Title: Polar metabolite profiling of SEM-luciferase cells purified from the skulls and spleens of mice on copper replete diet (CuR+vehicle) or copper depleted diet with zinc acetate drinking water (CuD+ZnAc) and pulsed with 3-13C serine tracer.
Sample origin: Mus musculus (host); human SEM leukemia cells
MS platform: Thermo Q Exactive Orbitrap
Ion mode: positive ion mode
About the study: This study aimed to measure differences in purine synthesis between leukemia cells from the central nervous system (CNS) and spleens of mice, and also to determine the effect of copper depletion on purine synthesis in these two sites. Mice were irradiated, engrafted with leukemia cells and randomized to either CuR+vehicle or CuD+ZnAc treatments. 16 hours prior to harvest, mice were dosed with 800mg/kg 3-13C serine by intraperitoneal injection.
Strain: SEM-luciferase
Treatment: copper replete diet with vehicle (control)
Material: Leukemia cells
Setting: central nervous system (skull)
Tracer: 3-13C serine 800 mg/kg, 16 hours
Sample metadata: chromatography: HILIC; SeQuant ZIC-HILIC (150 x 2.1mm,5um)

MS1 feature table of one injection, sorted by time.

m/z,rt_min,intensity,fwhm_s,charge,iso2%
166.052,5.11,6.0e5,23,-,-
157.169,5.11,5.5e5,26,-,-
150.052,5.11,5.5e5,18,-,-
203.102,5.11,5.0e5,22,-,-
158.067,5.11,4.8e5,22,-,-
814.431,5.11,3.5e5,65,-,-
747.575,5.11,2.1e5,38,-,-
87.026,5.11,2.1e5,25,-,-
113.071,5.11,1.8e5,21,-,-
831.877,5.11,1.8e5,14,-,-
269.203,5.11,1.6e5,16,-,-
260.178,5.11,1.3e5,6,-,-
362.140,5.11,1.3e5,18,-,-
483.379,5.11,1.2e5,7,-,-
443.308,5.11,1.1e5,10,-,-
129.104,5.13,3.2e5,34,-,-
386.143,5.13,1.4e5,13,-,-
421.313,5.13,1.4e5,21,-,-
441.920,5.13,1.4e5,13,-,-
354.971,5.13,1.4e5,62,-,-
461.180,5.13,1.3e5,15,-,-
84.063,5.13,1.3e5,18,-,-
299.150,5.13,1.2e5,18,-,-
399.214,5.13,1.2e5,16,-,-
118.078,5.17,3.0e5,13,-,-
858.402,5.17,2.8e5,22,-,-
313.131,5.17,2.2e5,49,-,-
189.086,5.17,1.9e5,47,-,-
170.117,5.17,1.9e5,66,-,-
228.228,5.17,1.8e5,46,-,-
860.401,5.17,1.8e5,37,-,-
556.408,5.17,1.2e5,8,-,-
118.082,5.19,1.5e6,16,-,-
204.132,5.19,5.9e5,22,-,-
516.004,5.19,5.0e5,25,-,-
186.075,5.19,3.9e5,46,-,-
138.076,5.19,2.4e5,28,-,-
350.289,5.19,1.5e5,49,-,-
290.049,5.19,1.3e5,20,-,-
149.059,5.19,1.3e5,30,-,-
234.072,5.19,1.3e5,47,-,-
89.997,5.19,1.2e5,13,-,-
298.085,5.19,1.2e5,10,-,-
84.044,5.21,4.9e5,37,-,-
813.652,5.21,1.9e5,13,-,-
208.168,5.21,1.7e5,31,-,-
242.207,5.21,1.5e5,29,-,-
297.123,5.21,1.5e5,47,-,-
310.099,5.21,1.4e5,36,-,-
138.054,5.23,1.3e6,24,-,-
118.082,5.23,1.1e6,8,-,-
112.086,5.23,1.1e6,7,-,-
137.082,5.23,4.1e5,8,-,-
136.086,5.23,3.7e5,10,-,-
309.053,5.23,2.9e5,13,-,-
140.081,5.23,2.9e5,14,-,-
167.081,5.23,2.6e5,16,-,-
163.097,5.23,2.4e5,9,-,-
154.097,5.23,2.3e5,14,-,-
151.096,5.23,2.1e5,9,-,-
149.081,5.23,2.1e5,9,-,-
403.096,5.23,2.0e5,33,-,-
173.091,5.23,1.7e5,37,-,-
166.097,5.23,1.7e5,7,-,-
246.164,5.23,1.6e5,25,-,-
147.076,5.23,1.5e5,13,-,-
718.541,5.23,1.2e5,23,-,-
371.210,5.25,2.4e5,31,-,-
261.123,5.25,1.9e5,69,-,-
174.127,5.25,1.5e5,52,-,-
370.312,5.25,1.2e5,33,-,-
222.094,5.27,1.3e6,49,1,-
221.110,5.27,6.0e5,7,-,-
97.076,5.27,4.1e5,8,-,-
73.076,5.27,2.9e5,8,-,-
201.086,5.27,2.3e5,22,-,-
131.081,5.27,2.0e5,26,-,-
192.086,5.27,1.8e5,38,-,-
155.081,5.27,1.5e5,36,-,-
750.375,5.29,2.0e5,36,-,-
134.081,5.29,1.5e5,28,-,-
256.169,5.29,1.3e5,24,-,-
244.087,5.30,4.8e5,20,-,-
203.137,5.30,4.4e5,22,-,-
281.130,5.30,2.6e5,66,-,-
290.259,5.30,1.8e5,51,-,-
306.087,5.30,1.5e5,15,-,-
130.061,5.30,1.5e5,26,-,-
216.193,5.30,1.3e5,38,-,-
133.079,5.30,1.2e5,11,-,-
112.050,5.32,8.7e5,21,-,-
224.110,5.32,2.0e5,16,-,-
419.090,5.32,1.3e5,12,-,-
314.170,5.32,1.2e5,15,-,-
130.163,5.34,1.2e5,9,-,-
130.153,5.36,1.7e5,10,-,-
204.085,5.38,7.9e5,47,-,-
121.068,5.38,6.5e5,34,-,-
159.076,5.38,2.6e5,23,-,-
792.573,5.38,1.5e5,20,1,-
839.886,5.38,1.1e5,14,-,-
72.044,5.40,2.7e5,43,-,-
196.096,5.40,1.4e5,40,-,-
483.379,5.40,1.3e5,33,-,-
751.378,5.42,1.2e5,20,-,-
143.081,5.44,5.4e5,31,-,-
158.117,5.44,2.1e5,44,-,-
528.369,5.44,1.8e5,18,-,-
212.089,5.44,1.6e5,16,-,-
275.066,5.44,1.2e5,23,-,-
144.982,5.46,1.4e6,33,-,-
90.055,5.46,3.9e5,35,-,-
74.023,5.46,3.5e5,21,-,-
198.086,5.46,1.6e5,51,-,-
258.210,5.46,1.4e5,20,-,-
234.144,5.46,1.4e5,13,-,-
273.246,5.46,1.4e5,9,-,-
188.127,5.46,1.3e5,43,-,-
461.181,5.46,1.1e5,15,-,-
219.094,5.48,6.6e5,67,-,-
192.049,5.52,7.7e5,22,-,-
233.072,5.52,7.7e5,16,-,-
410.051,5.52,7.2e5,5,-,-
294.072,5.52,4.2e5,5,-,-
149.100,5.52,3.3e5,21,-,-
428.059,5.52,3.2e5,10,-,-
276.062,5.52,3.1e5,7,-,-
215.064,5.52,1.3e5,5,-,-
166.071,5.52,1.3e5,22,-,-
146.044,5.52,1.1e5,21,-,-
176.127,5.54,3.0e5,29,-,-
187.107,5.54,1.3e5,7,-,-
205.117,5.55,1.8e5,45,-,-
116.143,5.55,1.6e5,25,-,-
211.178,5.55,1.6e5,45,-,-
150.112,5.55,1.5e5,35,-,-
152.056,5.57,4.8e5,18,-,-
84.080,5.57,3.4e5,20,-,-
160.017,5.57,2.1e5,24,-,-
210.059,5.57,1.6e5,38,-,-
241.075,5.57,1.6e5,29,-,-
180.101,5.57,1.4e5,41,-,-
215.136,5.59,2.6e5,80,-,-
217.115,5.59,1.4e5,44,-,-
441.921,5.59,1.4e5,43,-,-
429.363,5.59,1.2e5,30,-,-
182.190,5.61,4.9e5,48,-,-
146.081,5.61,1.9e5,35,-,-
125.090,5.61,1.7e5,25,-,-
386.143,5.61,1.3e5,31,-,-
473.235,5.61,1.1e5,14,-,-
168.076,5.65,3.8e5,43,-,-
134.117,5.65,2.7e5,20,-,-
547.975,5.65,1.9e5,23,-,-
162.008,5.65,1.3e5,30,-,-
185.164,5.67,7.1e5,15,1,-
244.073,5.67,4.4e5,23,-,-
466.878,5.67,3.7e5,16,-,-
431.359,5.67,1.5e5,28,-,-
288.193,5.67,1.5e5,30,-,-
451.910,5.67,1.3e5,21,-,-
118.094,5.67,1.2e5,20,-,-
545.996,5.71,3.0e5,12,-,-
472.310,5.71,1.3e5,16,-,-
282.110,5.73,8.1e5,16,1,-
171.089,5.73,1.2e5,21,-,-
118.051,5.75,2.7e5,15,-,-
248.143,5.75,1.1e5,18,-,-
119.016,5.77,9.3e5,41,-,-
118.081,5.77,8.3e5,30,-,-
382.323,5.77,1.2e5,25,-,-
118.120,5.78,2.5e5,38,-,-
96.080,5.78,2.0e5,29,-,-
543.980,5.78,1.7e5,17,-,-
242.218,5.78,1.6e5,20,-,-
118.095,5.78,1.3e5,8,-,-
514.025,5.78,1.2e5,9,-,-
77.091,5.80,6.6e5,24,-,-
119.092,5.80,1.5e5,26,-,-
271.067,5.80,1.2e5,11,-,-
443.279,5.80,1.2e5,16,-,-
370.149,5.80,1.1e5,30,-,-
286.023,5.82,3.3e5,29,-,-
124.039,5.82,1.3e5,37,-,-
252.101,5.82,1.2e5,32,-,-
159.112,5.84,4.2e5,38,-,-
658.475,5.84,2.0e5,7,-,-
200.183,5.84,1.4e5,51,-,-
267.188,5.84,1.2e5,13,-,-
370.313,5.84,1.2e5,13,-,-
839.886,5.86,1.9e5,30,-,-
432.255,5.86,1.3e5,11,-,-
261.061,5.86,1.3e5,7,-,-
929.969,5.88,1.7e5,10,-,-
186.112,5.88,1.6e5,30,-,-
852.860,5.90,8.7e5,28,1,28
128.143,5.90,3.2e5,16,-,-
240.104,5.90,1.3e5,13,-,-
116.079,5.92,5.4e5,7,-,-
838.884,5.92,5.2e5,39,-,-
192.073,5.92,2.5e5,26,-,-
512.009,5.92,2.4e5,9,-,-
116.043,5.92,1.1e5,7,-,-
874.843,5.94,1.3e5,7,-,-
150.112,5.94,1.3e5,8,-,-
133.079,5.94,1.2e5,29,-,-
500.341,5.94,1.2e5,9,-,-
112.039,5.96,2.5e5,38,-,-
334.147,5.96,2.2e5,14,-,-
858.868,5.96,2.0e5,26,-,-
150.026,5.96,1.7e5,79,-,-
267.101,5.96,1.4e5,16,-,-
533.991,5.98,3.4e5,13,-,-
118.122,5.98,2.8e5,25,-,-
136.021,5.98,2.7e5,63,-,-
456.891,5.98,1.9e5,71,-,-
395.075,5.98,1.3e5,33,-,-
173.200,5.98,1.1e5,24,-,-
116.064,6.00,1.0e6,32,-,-
247.134,6.00,1.8e5,14,-,-
659.988,6.00,1.5e5,7,-,-
258.101,6.01,6.8e5,17,-,-
514.281,6.01,4.3e5,25,-,-
247.123,6.01,3.5e5,15,-,-
367.075,6.01,1.7e5,8,-,-
116.103,6.03,1.2e6,10,-,-
117.077,6.03,4.3e5,11,-,-
116.056,6.03,3.9e5,17,-,-
116.084,6.03,3.5e5,13,-,-
358.144,6.03,3.3e5,17,-,-
248.118,6.03,3.2e5,15,-,-
363.170,6.03,2.6e5,13,-,-
136.042,6.03,2.4e5,45,-,-
709.458,6.03,1.9e5,31,-,-
305.143,6.03,1.8e5,21,-,-
485.365,6.03,1.8e5,20,-,-
556.408,6.03,1.3e5,44,-,-
116.087,6.05,5.1e5,8,-,-
343.243,6.05,4.4e5,34,-,-
116.082,6.05,3.8e5,21,-,-
270.066,6.05,3.8e5,14,-,-
116.052,6.05,3.2e5,10,-,-
280.081,6.05,2.4e5,15,-,-
174.123,6.05,2.0e5,13,-,-
140.010,6.05,1.8e5,9,-,-
594.912,6.05,1.8e5,9,-,-
155.010,6.07,1.7e6,16,-,-
226.119,6.07,1.1e6,18,-,-
201.159,6.07,1.1e6,13,1,-
130.049,6.07,7.5e5,22,-,-
116.062,6.07,6.7e5,20,-,-
202.070,6.07,4.0e5,22,-,-
116.054,6.07,3.9e5,13,-,-
75.075,6.07,3.6e5,28,-,-
213.061,6.07,2.7e5,13,-,-
243.106,6.07,2.7e5,10,-,-
306.165,6.07,2.5e5,14,-,-
439.076,6.07,2.4e5,14,-,-
636.007,6.07,2.2e5,16,-,-
333.007,6.07,1.8e5,16,-,-
396.373,6.07,1.6e5,48,-,-
368.406,6.07,1.5e5,14,-,-
203.061,6.07,1.2e5,7,-,-
786.133,6.09,1.6e6,17,-,-
116.077,6.09,8.4e5,22,-,-
116.061,6.09,6.4e5,15,-,-
141.065,6.09,4.8e5,21,-,-
373.152,6.09,4.6e5,15,-,-
121.081,6.09,4.2e5,25,-,-
176.037,6.09,3.3e5,16,-,-
261.137,6.09,2.8e5,16,-,-
443.279,6.09,2.4e5,10,-,-
281.103,6.09,2.1e5,14,-,-
404.096,6.09,1.8e5,23,-,-
794.575,6.09,1.7e5,9,-,-
473.195,6.09,1.7e5,13,-,-
444.118,6.09,1.6e5,7,-,-
123.043,6.11,1.3e6,5,-,-
117.076,6.11,6.2e5,24,-,-
217.115,6.11,5.1e5,15,-,-
172.060,6.11,3.4e5,13,-,-
138.054,6.11,2.9e5,31,-,-
780.446,6.11,1.8e5,9,-,-
366.986,6.11,1.8e5,15,-,-
172.036,6.11,1.7e5,13,-,-
372.157,6.11,1.6e5,10,-,-
768.558,6.11,1.5e5,13,-,-
432.118,6.11,1.3e5,8,-,-
201.086,6.11,1.2e5,13,-,-
231.093,6.13,2.3e5,18,-,-
836.587,6.13,1.9e5,8,-,-
380.136,6.13,1.9e5,7,-,-
391.007,6.13,1.4e5,5,-,-
116.037,6.15,1.1e6,25,-,-
189.086,6.15,1.1e6,16,1,-
157.096,6.15,7.9e5,30,-,-
244.088,6.15,6.1e5,15,-,-
238.070,6.15,3.0e5,14,-,-
384.134,6.15,2.8e5,16,-,-
98.984,6.15,1.6e5,11,-,-
304.139,6.17,1.2e6,16,-,-
283.122,6.17,7.8e5,23,-,-
145.099,6.17,7.3e5,5,-,-
787.136,6.17,6.3e5,16,1,-
168.157,6.17,3.4e5,107,-,-
268.077,6.17,3.1e5,11,-,-
310.164,6.17,2.8e5,16,-,-
159.076,6.17,2.7e5,20,-,-
146.026,6.17,2.5e5,14,-,-
203.065,6.17,2.4e5,25,-,-
196.036,6.17,2.3e5,10,-,-
806.910,6.17,2.1e5,11,-,-
461.181,6.17,2.0e5,40,-,-
290.150,6.17,1.7e5,13,-,-
210.194,6.17,1.7e5,25,-,-
360.999,6.17,1.6e5,8,-,-
182.047,6.19,1.4e6,15,-,-
139.050,6.19,1.4e6,15,-,-
206.100,6.19,1.2e6,14,-,-
228.083,6.19,1.1e6,8,-,-
955.318,6.19,1.1e6,13,1,21
537.970,6.19,1.0e6,15,1,-
157.060,6.19,9.3e5,16,-,-
463.062,6.19,7.9e5,14,-,-
457.086,6.19,7.1e5,18,1,-
176.991,6.19,4.6e5,14,-,-
187.107,6.19,4.6e5,16,-,-
338.120,6.19,4.0e5,17,-,-
578.118,6.19,3.7e5,8,-,-
203.102,6.19,3.5e5,7,-,-
410.947,6.19,2.9e5,11,-,-
221.089,6.19,2.7e5,22,-,-
260.189,6.19,2.7e5,30,-,-
808.115,6.19,2.3e5,15,-,-
247.082,6.19,2.3e5,17,-,-
164.073,6.19,2.1e5,15,-,-
380.317,6.19,2.1e5,20,-,-
137.065,6.19,2.0e5,11,-,-
147.047,6.19,1.9e5,11,-,-
384.168,6.19,1.8e5,14,-,-
184.060,6.19,1.4e5,13,-,-
189.122,6.21,9.9e5,14,-,-
501.360,6.21,7.2e5,31,1,-
160.096,6.21,6.6e5,24,-,-
442.074,6.21,4.9e5,20,-,-
314.111,6.21,4.4e5,17,-,-
350.961,6.21,4.1e5,10,-,-
359.237,6.21,4.0e5,31,-,-
814.599,6.21,3.6e5,28,-,-
152.037,6.21,3.0e5,16,-,-
480.086,6.21,3.0e5,14,-,-
230.109,6.21,2.6e5,16,-,-
156.149,6.21,2.5e5,82,-,-
347.081,6.21,2.4e5,10,-,-
192.074,6.21,2.2e5,13,-,-
357.197,6.21,2.0e5,25,-,-
126.054,6.21,1.8e5,75,-,-
198.973,6.21,1.5e5,7,-,-
322.063,6.23,8.8e5,14,-,-
778.485,6.23,8.7e5,34,1,26
170.099,6.23,5.4e5,14,-,-
275.079,6.23,3.2e5,14,-,-
149.044,6.23,3.0e5,15,-,-
117.102,6.23,3.0e5,26,-,-
485.041,6.23,2.7e5,13,-,-
420.175,6.23,2.4e5,18,-,-
221.014,6.23,2.4e5,17,-,-
156.080,6.23,1.6e5,7,-,-
157.133,6.23,1.5e5,48,-,-
194.102,6.23,1.4e5,8,-,-
744.520,6.23,1.4e5,11,-,-
116.078,6.24,8.4e5,9,-,-
262.121,6.24,6.5e5,22,-,-
81.044,6.24,6.4e5,130,-,-
231.129,6.24,3.3e5,24,-,-
174.997,6.24,3.2e5,22,-,-
95.060,6.24,3.0e5,23,-,-
122.071,6.24,2.7e5,8,-,-
468.360,6.24,2.7e5,97,-,-
159.091,6.24,2.6e5,14,-,-
297.123,6.24,1.8e5,13,-,-
185.043,6.24,1.5e5,10,-,-
101.107,6.24,1.5e5,11,-,-
219.016,6.26,4.9e5,15,-,-
209.042,6.26,4.7e5,25,-,-
225.084,6.26,3.7e5,14,-,-
142.095,6.26,3.5e5,16,-,-
141.018,6.26,3.5e5,22,-,-
219.131,6.26,3.3e5,9,-,-
153.065,6.26,3.2e5,11,-,-
84.044,6.26,3.1e5,32,-,-
570.423,6.26,3.0e5,46,-,-
206.079,6.26,3.0e5,10,-,-
164.070,6.26,2.9e5,19,-,-
768.521,6.26,2.8e5,32,-,-
107.049,6.26,2.7e5,17,-,-
326.071,6.26,2.7e5,17,-,-
168.065,6.26,2.1e5,95,-,-
121.064,6.28,1.1e6,16,-,-
130.067,6.28,8.1e5,16,-,-
